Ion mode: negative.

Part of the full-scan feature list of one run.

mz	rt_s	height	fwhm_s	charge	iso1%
218.036	457	4.1e5	12	-	-
204.088	457	1.1e5	17	-	-
293.033	457	7.7e4	18	-	-
233.047	457	7.3e4	12	-	-
206.041	457	5.1e4	8	-	-
319.048	458	3.1e5	12	-	-
323.044	459	4.2e5	21	-	-
113.024	459	1.3e5	17	-	-
134.046	459	1.2e5	51	-	-
322.059	459	6.7e4	18	-	-
253.003	459	6.5e4	5	-	-
145.061	459	6.0e4	15	-	-
128.982	459	5.5e4	18	-	-
191.089	459	5.4e4	6	-	-
258.031	459	4.8e4	18	-	-
295.068	459	4.5e4	21	-	-
131.016	459	4.3e4	12	-	-
304.049	460	7.7e4	14	-	-
228.013	460	6.7e4	22	-	-
87.020	460	3.9e5	15	-	-
416.069	460	1.6e5	23	-	-
208.035	460	1.3e5	20	-	-
216.015	460	8.3e4	45	-	-
96.009	460	6.9e4	47	-	-
149.046	460	6.6e4	23	-	-
399.062	460	6.2e4	23	-	-
189.052	460	5.2e4	21	-	-
96.970	460	4.9e4	17	-	-
438.051	460	4.7e4	12	-	-
112.040	460	4.1e4	26	-	-
505.105	462	7.2e4	33	1	19
405.060	462	9.9e4	21	-	-
217.047	462	6.1e4	15	-	-
404.065	462	5.3e4	20	-	-
206.021	462	5.3e4	15	-	-
206.041	462	4.9e4	11	-	-
324.047	462	4.8e4	14	-	-
421.055	463	4.7e5	17	-	-
398.059	463	3.0e5	30	-	-
394.045	463	1.4e5	28	-	-
421.079	463	8.7e4	34	-	-
207.034	463	5.6e5	24	-	-
249.043	463	4.2e5	20	-	-
424.054	463	3.8e5	18	-	-
420.059	463	1.8e5	15	-	-
438.070	463	1.6e5	18	-	-
248.046	463	1.2e5	20	-	-
191.029	463	7.2e4	14	-	-
420.041	463	5.8e4	19	-	-
352.089	465	3.9e5	49	-	-
352.053	465	1.2e5	23	-	-
72.993	465	1.5e5	65	-	-
152.981	465	6.2e4	35	-	-
440.015	465	4.7e4	12	-	-
171.067	465	4.6e4	17	-	-
537.091	465	4.1e4	5	-	-
144.007	466	5.2e5	41	-	-
219.176	466	2.5e5	51	-	-
253.093	466	1.1e5	11	-	-
245.044	468	5.7e4	14	-	-
425.058	468	2.3e5	18	-	-
171.042	468	1.5e5	15	-	-
379.052	468	9.5e4	23	-	-
84.009	468	8.9e4	38	-	-
145.051	468	6.1e4	14	-	-
358.040	468	5.3e4	17	-	-
123.902	468	4.6e4	11	-	-
144.031	469	2.6e5	57	-	-
145.009	469	1.0e5	17	-	-
158.029	469	6.6e4	11	-	-
305.016	469	6.1e4	13	-	-
191.090	469	5.0e4	24	-	-
400.074	469	4.9e4	18	-	-
303.048	471	2.9e5	15	-	-
364.053	471	9.2e4	33	-	-
376.101	471	4.6e4	18	-	-
422.076	471	2.9e5	28	-	-
423.041	471	8.7e4	14	-	-
403.062	471	7.3e4	17	-	-
272.089	471	6.5e4	11	-	-
176.029	471	5.0e4	11	-	-
72.993	472	1.9e5	8	-	-
145.020	472	1.0e5	35	-	-
145.061	472	7.4e4	18	-	-
441.051	472	7.2e4	24	-	-
276.073	472	6.6e4	30	-	-
281.016	472	6.1e4	12	-	-
390.982	472	5.2e4	21	-	-
101.036	472	4.9e4	21	-	-
523.075	472	4.2e4	18	-	-
330.048	474	4.4e5	24	1	15
128.983	474	2.2e5	9	-	-
129.059	474	4.5e4	29	-	-
406.080	474	4.3e4	12	-	-
386.035	475	1.4e5	15	-	-
147.019	475	2.0e5	41	-	-
402.062	475	1.5e5	24	-	-
382.064	475	1.4e5	26	-	-
325.019	475	1.2e5	16	-	-
86.025	475	1.0e5	35	-	-
